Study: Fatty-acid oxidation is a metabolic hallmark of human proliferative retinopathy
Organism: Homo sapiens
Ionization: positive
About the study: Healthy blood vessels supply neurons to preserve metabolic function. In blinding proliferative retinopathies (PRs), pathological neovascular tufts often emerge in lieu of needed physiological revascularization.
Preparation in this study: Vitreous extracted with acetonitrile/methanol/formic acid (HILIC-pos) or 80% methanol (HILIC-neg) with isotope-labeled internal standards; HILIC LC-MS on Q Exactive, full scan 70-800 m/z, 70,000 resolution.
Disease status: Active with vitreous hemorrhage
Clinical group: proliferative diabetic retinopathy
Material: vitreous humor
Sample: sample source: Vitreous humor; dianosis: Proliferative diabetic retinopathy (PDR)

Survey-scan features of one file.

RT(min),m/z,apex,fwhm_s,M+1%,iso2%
1.85,434.208,3.2e5,3,-,-
1.85,311.222,2.8e5,8,-,-
1.85,353.123,2.6e5,5,-,-
1.85,267.149,2.5e5,4,-,-
1.85,297.206,2.5e5,9,-,-
1.85,264.079,2.3e5,3,-,-
1.85,331.002,2.0e5,3,-,-
1.85,278.092,2.0e5,3,-,-
1.85,358.222,1.9e5,7,-,-
1.85,339.217,1.9e5,5,-,-
1.85,264.089,1.7e5,2,-,-
1.85,288.217,1.7e5,3,-,-
1.85,335.221,1.7e5,8,-,-
1.85,369.227,1.5e5,7,-,-
1.85,187.148,1.3e5,5,-,-
1.85,301.201,1.3e5,4,-,-
1.85,490.265,1.3e5,4,-,-
1.85,344.207,1.2e5,5,-,-
1.85,253.180,8.5e5,9,20,-
1.85,413.305,7.7e5,3,29,-
1.85,219.174,6.2e5,7,-,-
1.85,223.169,5.9e5,13,-,-
1.85,271.190,4.4e5,5,-,-
1.85,179.143,3.6e5,15,-,-
1.85,283.190,3.4e5,7,-,-
1.85,371.134,3.4e5,4,-,-
1.85,418.243,3.1e5,6,-,-
1.85,251.000,3.0e5,4,-,-
1.85,309.206,3.0e5,7,-,-
1.85,167.143,2.9e5,5,-,-
1.85,376.197,2.6e5,7,-,-
1.85,327.216,2.5e5,7,-,-
1.85,141.127,2.5e5,9,-,-
1.85,252.997,2.1e5,3,-,-
1.85,291.195,1.9e5,8,-,-
1.85,360.238,1.9e5,7,-,-
1.85,436.254,1.6e5,8,-,-
1.85,313.164,1.5e5,4,-,-
1.85,300.181,1.3e5,5,-,-
1.85,474.270,1.3e5,7,-,-
1.85,402.212,1.2e5,8,-,-
1.86,281.175,3.7e5,8,-,-
1.86,197.154,3.5e5,12,-,-
1.86,285.170,3.2e5,7,-,-
1.86,229.107,3.2e5,5,-,-
1.86,265.180,3.1e5,11,-,-
1.86,390.212,2.9e5,9,-,-
1.86,597.234,2.8e5,5,-,-
1.86,159.065,2.8e5,4,-,-
1.86,257.175,2.7e5,5,-,-
1.86,388.233,2.7e5,5,-,-
1.86,302.160,2.7e5,6,-,-
1.86,434.238,2.3e5,6,-,-
1.86,246.134,2.2e5,5,-,-
1.86,185.154,2.1e5,14,-,-
1.86,362.181,2.0e5,4,-,-
1.86,263.164,2.0e5,9,-,-
1.86,178.035,2.0e5,4,-,-
1.86,258.134,1.9e5,4,-,-
1.86,88.022,1.9e5,12,-,-
1.86,525.197,1.9e5,2,-,-
1.86,380.228,1.7e5,5,-,-
1.86,448.254,1.7e5,8,-,-
1.86,306.191,1.7e5,4,-,-
1.86,364.197,1.5e5,7,-,-
1.86,358.186,1.5e5,5,-,-
1.86,323.222,1.4e5,8,-,-
1.86,236.113,1.3e5,3,-,-
1.86,357.227,1.2e5,3,-,-
1.87,174.149,1.5e6,3,-,-
1.87,99.044,1.1e6,9,-,-
1.87,87.044,8.8e5,4,-,-
1.87,448.187,7.8e5,3,-,-
1.87,205.143,6.6e5,4,-,-
1.87,279.113,5.0e5,6,-,-
1.87,140.011,4.4e5,3,-,-
1.87,301.165,4.2e5,5,-,-
1.87,265.104,4.2e5,3,-,-
1.87,299.185,3.9e5,4,-,-
1.87,288.180,3.4e5,5,-,-
1.87,295.190,3.0e5,12,-,-
1.87,243.159,2.9e5,5,-,-
1.87,336.202,2.8e5,4,-,-
1.87,346.222,2.6e5,8,-,-
1.87,279.196,2.6e5,8,-,-
1.87,258.170,2.1e5,5,-,-
1.87,233.154,2.1e5,9,-,-
1.87,288.144,2.0e5,4,-,-
1.87,217.159,2.0e5,9,-,-
1.87,344.243,2.0e5,6,-,-
1.87,329.232,1.9e5,5,-,-
1.87,307.190,1.9e5,9,-,-
1.87,355.175,1.6e5,7,-,-
1.87,313.201,1.6e5,5,-,-
1.87,276.181,1.6e5,5,-,-
1.87,230.175,1.5e5,4,-,-
1.87,351.217,1.5e5,13,-,-
1.87,343.212,1.4e5,5,-,-
1.87,201.164,1.2e5,7,-,-
1.87,261.185,1.2e5,6,-,-
